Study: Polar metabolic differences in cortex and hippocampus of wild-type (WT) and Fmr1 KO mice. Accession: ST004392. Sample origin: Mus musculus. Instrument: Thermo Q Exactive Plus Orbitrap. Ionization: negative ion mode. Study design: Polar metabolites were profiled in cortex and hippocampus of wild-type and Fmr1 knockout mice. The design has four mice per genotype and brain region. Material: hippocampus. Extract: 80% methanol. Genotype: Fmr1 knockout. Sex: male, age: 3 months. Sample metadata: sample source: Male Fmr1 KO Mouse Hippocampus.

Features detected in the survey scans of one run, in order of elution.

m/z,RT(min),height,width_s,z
403.065,10.19,2.5e5,15,-
465.150,10.19,1.8e5,13,-
576.090,10.19,1.7e5,9,-
303.060,10.19,1.2e5,28,-
328.937,10.19,9.8e4,17,-
242.034,10.19,9.3e4,13,-
303.055,10.19,8.6e4,4,-
460.028,10.19,3.7e5,20,-
286.070,10.19,1.8e5,27,-
444.091,10.19,1.5e5,17,-
354.984,10.19,1.4e5,11,-
306.908,10.19,1.2e5,12,-
323.079,10.19,1.0e5,13,-
494.128,10.19,9.2e4,14,-
482.010,10.19,8.7e4,18,-
96.008,10.21,6.4e5,7,-
742.069,10.21,4.9e5,18,-
126.030,10.21,2.0e5,52,-
461.028,10.21,2.0e5,10,-
182.045,10.21,1.6e5,28,-
303.107,10.21,1.3e5,26,-
129.055,10.21,1.2e5,71,-
282.963,10.21,1.1e5,17,-
112.984,10.21,1.0e5,7,-
127.050,10.21,1.0e5,27,-
681.073,10.21,7.2e4,16,-
283.023,10.21,6.8e4,10,-
152.995,10.21,6.8e4,18,-
289.115,10.21,2.4e5,17,-
629.275,10.21,1.3e5,17,-
444.018,10.21,8.9e4,16,-
423.022,10.23,2.5e5,9,-
481.050,10.23,1.8e5,17,-
615.260,10.23,1.1e5,26,1
97.149,10.23,6.9e4,18,-
467.044,10.24,1.6e5,11,-
399.997,10.24,1.2e5,19,-
601.244,10.24,6.9e4,12,-
400.993,10.26,3.7e5,11,1
262.963,10.26,1.5e5,12,-
